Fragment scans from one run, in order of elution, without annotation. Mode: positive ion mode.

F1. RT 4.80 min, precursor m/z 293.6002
above 50% of base peak | 282.094
15-50% | 291.093; 285.075; 282.060; 273.081; 251.076; 229.888; 216.089; 97.991
below 15% | 281.156; 281.120; 255.100; 239.078; 237.226; 229.114; 224.066; 207.068; 206.083; 196.065; 182.068; 164.051; 137.029

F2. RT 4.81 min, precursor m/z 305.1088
above 50% of base peak | 282.092
15-50% | 259.094; 193.066
below 15% | 305.107; 301.094; 292.111; 255.067; 242.087; 221.068; 217.059; 216.093; 209.092; 183.111; 173.091; 172.045; 161.131; 155.082; 153.063; 150.041; 130.998; 115.005; 97.974

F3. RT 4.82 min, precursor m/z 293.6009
above 50% of base peak | 282.095
15-50% | 216.090; 179.083; 157.039
below 15% | 271.977; 261.087; 260.806; 251.069; 249.081; 245.970; 242.080; 239.105; 237.085; 233.036; 228.266; 220.075; 214.920; 190.045; 184.051; 177.055; 161.051; 156.985

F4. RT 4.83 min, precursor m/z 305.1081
above 50% of base peak | 282.091
15-50% | 273.094; 259.095
below 15% | 296.117; 294.098; 292.108; 289.060; 283.094; 272.106; 260.100; 260.077; 251.093; 239.057; 235.117; 211.087; 210.053; 206.076; 195.103; 189.049; 188.055; 185.077; 81.028

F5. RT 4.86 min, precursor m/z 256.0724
above 50% of base peak | 252.948; 226.048; 221.035
15-50% | 239.067; 227.068; 224.038; 222.039; 218.029; 217.990; 212.026; 203.031; 200.992; 200.872; 195.143; 191.143; 182.014; 177.164; 174.002; 173.127; 165.087; 161.064; 109.106

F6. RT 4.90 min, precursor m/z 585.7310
above 50% of base peak | 585.732
below 15% | 579.259; 576.723; 537.235; 536.694; 529.701; 521.205; 514.209; 493.201; 485.177; 484.176; 472.188; 458.700; 457.148; 450.676; 443.116; 340.094; 307.097; 170.061; 159.087; 132.075; 130.065

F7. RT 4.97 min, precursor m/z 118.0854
above 50% of base peak | 118.083
below 15% | 96.512; 76.921

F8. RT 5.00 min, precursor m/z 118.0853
above 50% of base peak | 118.085
below 15% | 96.993

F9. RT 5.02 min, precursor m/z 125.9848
above 50% of base peak | 84.960
below 15% | 121.000; 120.981; 111.995; 85.075

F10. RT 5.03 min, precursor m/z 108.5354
above 50% of base peak | 104.035; 95.991; 87.004

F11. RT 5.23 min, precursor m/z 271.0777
above 50% of base peak | 260.071; 252.059; 251.039; 242.051; 233.042
15-50% | 256.262; 254.050; 247.087; 245.911; 245.046; 239.036; 238.803; 233.080; 232.035; 227.043; 222.019; 217.020; 215.082; 212.029; 158.010; 134.057; 111.047

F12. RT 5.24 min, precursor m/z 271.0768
above 50% of base peak | 257.061; 252.048; 251.038; 242.045; 233.038
15-50% | 266.932; 261.117; 256.264; 253.226; 247.057; 243.096; 241.044; 241.025; 236.018; 235.048; 234.034; 233.082; 227.040; 224.924; 221.015; 190.019; 162.027

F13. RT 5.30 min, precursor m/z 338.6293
above 50% of base peak | 337.103; 243.095; 234.091; 176.021; 158.010; 116.984; 98.974
15-50% | 273.103; 264.104; 259.109; 252.096; 233.104; 229.101; 225.087; 221.100; 220.094; 217.118; 216.112; 153.006; 139.999; 134.996; 81.032

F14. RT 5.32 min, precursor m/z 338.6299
above 50% of base peak | 337.102
15-50% | 295.113; 256.096; 243.099; 234.092; 230.104; 229.094; 225.090; 216.105; 215.093; 202.071; 188.116; 176.018; 158.010; 153.007; 139.999; 134.993; 116.984; 98.976
below 15% | 285.110; 213.084; 195.079

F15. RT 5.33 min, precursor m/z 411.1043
above 50% of base peak | 411.100
15-50% | 370.874
below 15% | 409.252; 409.199; 409.161; 408.293; 390.962; 389.880; 388.886; 385.245; 376.019; 368.874; 357.877; 355.812; 353.859; 349.128; 347.048; 343.099; 335.095; 310.914; 308.919; 293.915

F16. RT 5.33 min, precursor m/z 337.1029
above 50% of base peak | 337.101
below 15% | 317.931; 312.930; 309.897; 309.041; 304.105; 299.890; 295.116; 294.923; 273.146; 254.076; 252.103; 238.102; 232.949; 215.136; 206.096; 202.073; 177.017; 158.016; 116.986; 98.972; 81.034

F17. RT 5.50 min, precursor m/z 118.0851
above 50% of base peak | 118.085
below 15% | 96.992

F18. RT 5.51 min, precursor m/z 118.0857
above 50% of base peak | 118.085
15-50% | 118.124
below 15% | 117.991

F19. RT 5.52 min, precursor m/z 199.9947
above 50% of base peak | 199.996
15-50% | 185.047; 176.976; 175.971; 174.977
below 15% | 194.996; 194.054; 194.021; 193.976; 185.974; 180.925; 175.993; 158.968; 157.999; 151.041; 143.106; 139.009; 117.951; 106.994; 103.004

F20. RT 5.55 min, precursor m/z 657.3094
above 50% of base peak | 657.309
15-50% | 227.091
below 15% | 604.813; 549.064; 542.769; 524.804; 517.861; 511.312; 498.961; 454.213; 453.207; 446.873; 444.772; 431.224; 414.187; 413.180; 405.223; 267.115; 250.960; 245.137; 227.123; 187.144

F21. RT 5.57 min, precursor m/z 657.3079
above 50% of base peak | 657.308
below 15% | 576.913; 527.823; 495.586; 454.214; 453.211; 453.161; 414.178; 413.177; 335.068; 311.106; 287.883; 278.034; 259.089; 248.073; 245.135; 229.089; 227.129; 227.088; 191.064; 187.096; 169.088

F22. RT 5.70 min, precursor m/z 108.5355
above 50% of base peak | 96.008; 87.003
15-50% | 105.014
below 15% | 99.944

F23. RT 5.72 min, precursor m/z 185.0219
above 50% of base peak | 183.020; 182.049; 170.203; 170.040; 162.930
15-50% | 179.024; 172.963; 164.101; 161.065; 156.957; 151.073; 145.106; 142.980; 133.978; 102.962

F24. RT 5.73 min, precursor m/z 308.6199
above 50% of base peak | 243.093
15-50% | 265.084; 259.945; 255.109; 234.093; 229.098; 225.139; 223.072; 220.091; 217.091; 204.060; 200.015; 193.097; 175.043; 155.040; 92.115
below 15% | 301.068; 282.120; 270.201; 217.265; 209.068; 199.038

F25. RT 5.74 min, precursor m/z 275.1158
above 50% of base peak | 234.950
15-50% | 257.956; 253.006; 252.946; 237.136; 236.037; 229.999; 211.986; 206.983; 202.087; 85.064
below 15% | 269.057; 235.130; 219.050; 217.006; 215.146; 210.983; 209.938; 155.089; 133.102; 117.993; 99.987

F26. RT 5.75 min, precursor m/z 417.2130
above 50% of base peak | 417.213
15-50% | 119.084
below 15% | 415.289; 415.230; 415.198; 404.103; 403.221; 395.710; 394.689; 390.093; 389.085; 387.350; 371.050; 346.684; 331.668; 304.129; 261.031; 247.253; 219.081; 186.041; 135.078; 130.973

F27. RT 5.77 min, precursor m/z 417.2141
above 50% of base peak | 417.216
15-50% | 389.089
below 15% | 415.265; 404.116; 403.211; 390.083; 374.708; 374.163; 361.089; 360.181; 346.671; 342.048; 335.377; 317.138; 287.039; 267.098; 261.834; 237.087; 218.099; 202.142; 135.077; 95.084

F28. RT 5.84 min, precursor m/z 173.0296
above 50% of base peak | 150.012
15-50% | 132.003; 109.107
below 15% | 173.033; 167.912; 154.103; 149.976; 149.056; 148.019; 122.013

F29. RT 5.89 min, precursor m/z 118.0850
above 50% of base peak | 118.085
below 15% | 97.027; 78.984

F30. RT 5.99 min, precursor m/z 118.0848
above 50% of base peak | 118.085
below 15% | 115.540

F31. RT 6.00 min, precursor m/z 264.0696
above 50% of base peak | 253.058; 235.035; 226.024; 217.015; 216.943; 198.891; 195.998; 119.055
15-50% | 258.005; 253.124; 244.030; 241.937; 241.240; 241.034; 237.010; 230.920; 203.028; 201.942; 189.083; 175.016; 167.973; 142.024

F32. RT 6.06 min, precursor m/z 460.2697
above 50% of base peak | 415.211; 119.085
15-50% | 460.267; 416.212; 135.077
below 15% | 281.135; 133.067; 120.088; 111.041; 85.027

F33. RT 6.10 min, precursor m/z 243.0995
above 50% of base peak | 243.097
15-50% | 212.915; 201.049; 189.059; 188.045; 173.063; 131.046
below 15% | 237.975; 234.955; 230.929; 222.067; 219.077; 211.050; 205.034; 202.092; 175.061; 174.139; 155.089; 141.010

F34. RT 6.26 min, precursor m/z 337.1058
above 50% of base peak | 337.105
15-50% | 317.009; 308.909; 258.900
below 15% | 335.212; 331.921; 329.888; 328.873; 315.097; 293.947; 272.029; 245.107; 224.897; 219.030; 201.043; 169.018; 167.026; 143.105; 125.003; 107.045; 103.074; 76.973

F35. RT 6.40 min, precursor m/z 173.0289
above 50% of base peak | 150.013
15-50% | 143.998; 132.000
below 15% | 173.027; 170.040; 161.998; 161.031; 148.974; 133.980; 115.029; 88.954

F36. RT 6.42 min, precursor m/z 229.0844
above 50% of base peak | 229.083
15-50% | 175.039
below 15% | 214.062; 209.985; 208.068; 204.964; 201.207; 200.023; 187.036; 186.062; 184.089; 183.073; 173.095; 173.056; 170.132; 169.063; 161.975; 159.045; 133.061; 117.073; 114.971; 96.132

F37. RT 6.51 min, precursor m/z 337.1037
above 50% of base peak | 337.101
15-50% | 335.223
below 15% | 335.151; 334.815; 320.881; 315.050; 312.775; 310.921; 309.914; 303.899; 296.918; 295.912; 294.917; 290.887; 288.974; 285.915; 283.106; 269.036; 252.916; 248.901; 203.054; 139.158

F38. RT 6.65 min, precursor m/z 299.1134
above 50% of base peak | 299.114
below 15% | 266.950; 258.935; 257.252; 250.936; 248.929; 243.036; 235.083; 222.039; 215.064; 212.922; 204.998; 187.074; 187.052; 172.971; 163.148; 158.924; 153.018; 141.019; 129.054; 111.043; 95.049

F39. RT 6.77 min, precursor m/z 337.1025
above 50% of base peak | 337.099
15-50% | 335.131
below 15% | 335.209; 319.240; 319.197; 317.010; 314.197; 313.933; 312.906; 308.900; 294.902; 292.960; 290.880; 288.888; 281.105; 280.883; 277.879; 265.916; 260.916; 260.879; 258.878; 123.893

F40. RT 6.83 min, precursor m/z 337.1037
above 50% of base peak | 337.100
15-50% | 312.921
below 15% | 335.260; 330.926; 324.096; 315.179; 313.309; 308.897; 304.034; 302.883; 297.900; 296.922; 276.911; 260.922; 251.941; 247.075; 242.079; 230.860; 217.998; 174.046; 140.959; 133.971

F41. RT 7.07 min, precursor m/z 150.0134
above 50% of base peak | 150.014
15-50% | 146.028; 128.018
below 15% | 110.010; 107.058; 104.059

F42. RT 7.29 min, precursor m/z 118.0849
above 50% of base peak | 118.085
below 15% | 115.977; 97.007; 78.984

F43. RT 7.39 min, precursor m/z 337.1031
above 50% of base peak | 337.104
15-50% | 299.904
below 15% | 327.859; 325.904; 320.909; 313.931; 308.888; 305.874; 294.992; 294.916; 290.886; 290.018; 283.124; 276.885; 267.913; 252.916; 245.050; 243.749; 229.083; 223.104; 177.971; 137.969

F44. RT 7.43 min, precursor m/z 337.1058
above 50% of base peak | 337.104
15-50% | 335.227
below 15% | 335.181; 330.918; 324.885; 314.927; 314.363; 311.904; 299.901; 292.906; 290.899; 277.199; 273.896; 271.167; 264.180; 254.873; 233.056; 224.907; 144.087; 142.021; 137.096; 99.987

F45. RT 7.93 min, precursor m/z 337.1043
above 50% of base peak | 337.103
15-50% | 308.901; 269.929; 259.914
below 15% | 333.060; 317.149; 313.928; 312.928; 311.054; 303.378; 303.087; 294.921; 289.935; 274.929; 272.890; 269.060; 260.913; 251.901; 238.877; 212.919; 169.027; 151.108

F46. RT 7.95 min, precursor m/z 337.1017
above 50% of base peak | 337.101
below 15% | 335.174; 333.019; 330.924; 330.887; 328.884; 308.905; 308.857; 307.048; 303.348; 300.902; 299.298; 271.885; 261.913; 249.935; 243.955; 239.096; 221.943; 188.041; 159.118; 135.119; 98.980

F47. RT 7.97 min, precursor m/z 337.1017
above 50% of base peak | 337.105
15-50% | 290.902
below 15% | 319.050; 317.101; 315.053; 314.891; 313.926; 311.928; 311.153; 310.939; 309.078; 300.861; 294.893; 291.852; 281.071; 279.224; 278.142; 271.832; 253.162; 198.096; 186.974; 98.985

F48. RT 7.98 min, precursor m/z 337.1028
above 50% of base peak | 337.102
15-50% | 308.915
below 15% | 323.918; 323.397; 319.921; 319.836; 316.958; 312.932; 312.076; 303.898; 280.104; 274.884; 272.943; 259.891; 258.903; 248.940; 244.884; 236.875; 232.923; 226.043; 197.046; 192.908

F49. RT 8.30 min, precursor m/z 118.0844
above 50% of base peak | 118.085
below 15% | 96.994; 94.013; 85.944; 78.983

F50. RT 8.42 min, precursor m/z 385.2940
above 50% of base peak | 385.290
below 15% | 375.872; 366.839; 366.111; 361.215; 359.874; 345.206; 339.039; 337.914; 331.002; 330.085; 327.170; 326.395; 325.851; 317.370; 313.905; 307.367; 296.869; 248.971; 207.949; 205.875; 190.907

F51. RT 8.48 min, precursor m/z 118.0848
above 50% of base peak | 118.086
below 15% | 103.015; 101.116; 96.994

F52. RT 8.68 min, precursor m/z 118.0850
above 50% of base peak | 118.084
below 15% | 112.033

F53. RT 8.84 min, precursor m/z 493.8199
above 50% of base peak | 493.820
below 15% | 484.821; 480.304; 471.322; 467.341; 455.476; 445.934; 428.808; 407.875; 382.205; 339.882; 338.718; 316.159; 315.683; 314.898; 310.199; 294.897; 289.188; 274.162; 241.139; 234.137; 232.151

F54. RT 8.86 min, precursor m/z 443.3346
above 50% of base peak | 443.334
below 15% | 441.125; 415.957; 405.347; 403.186; 403.155; 401.353; 392.851; 387.846; 385.249; 384.075; 380.191; 378.049; 375.883; 367.362; 350.890; 346.985; 339.892; 326.947; 308.911; 296.869; 140.896

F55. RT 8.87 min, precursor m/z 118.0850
above 50% of base peak | 118.084
below 15% | 76.927

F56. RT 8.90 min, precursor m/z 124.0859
above 50% of base peak | 124.085
below 15% | 113.963; 90.017; 84.960; 79.045

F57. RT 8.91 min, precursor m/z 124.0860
above 50% of base peak | 124.085
below 15% | 114.978; 109.000; 84.961

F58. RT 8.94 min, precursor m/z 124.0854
above 50% of base peak | 124.085
15-50% | 84.958
below 15% | 108.041; 107.062

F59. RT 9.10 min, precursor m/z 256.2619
above 50% of base peak | 256.260
15-50% | 252.948
below 15% | 253.910; 250.933; 244.105; 243.841; 233.154; 232.928; 228.086; 227.071; 219.950; 217.044; 215.031; 214.922; 205.045; 201.051; 198.100; 197.028; 196.078; 192.912; 158.157; 97.995

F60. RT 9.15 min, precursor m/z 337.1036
above 50% of base peak | 337.102
below 15% | 335.208; 335.148; 331.210; 321.010; 318.886; 317.062; 317.031; 316.889; 314.884; 313.391; 312.067; 310.095; 287.867; 278.896; 259.094; 254.875; 253.116; 208.018; 191.939; 143.929; 127.051

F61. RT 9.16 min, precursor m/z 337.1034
above 50% of base peak | 337.103
below 15% | 333.880; 331.920; 330.915; 324.138; 321.878; 317.675; 315.888; 311.956; 311.891; 309.890; 308.909; 299.895; 291.023; 290.899; 288.839; 256.075; 255.902; 230.928; 202.895; 74.928

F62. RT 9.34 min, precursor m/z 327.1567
above 50% of base peak | 327.153
15-50% | 303.904; 285.112; 271.090
below 15% | 308.900; 300.917; 299.048; 287.928; 282.044; 261.920; 261.866; 255.881; 254.875; 246.163; 229.080; 227.068; 217.090; 216.027; 206.070; 195.124; 151.935; 131.086

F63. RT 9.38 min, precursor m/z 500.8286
above 50% of base peak | 500.828
below 15% | 492.312; 474.151; 459.086; 446.841; 445.818; 440.902; 430.292; 416.927; 414.380; 402.779; 398.854; 359.236; 345.233; 336.195; 331.200; 317.693; 317.208; 297.694; 279.143; 222.130; 213.120

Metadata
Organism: Citrus sinensis
Acquired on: maXis 4G
Preparation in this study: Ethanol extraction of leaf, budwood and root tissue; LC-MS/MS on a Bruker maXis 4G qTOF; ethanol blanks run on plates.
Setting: orchard grove
Material: Budwood
Disease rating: 3
Strain: Temple scion
Genotype: rootstock Cleopatra Mandarin
Extract: ethanol
Data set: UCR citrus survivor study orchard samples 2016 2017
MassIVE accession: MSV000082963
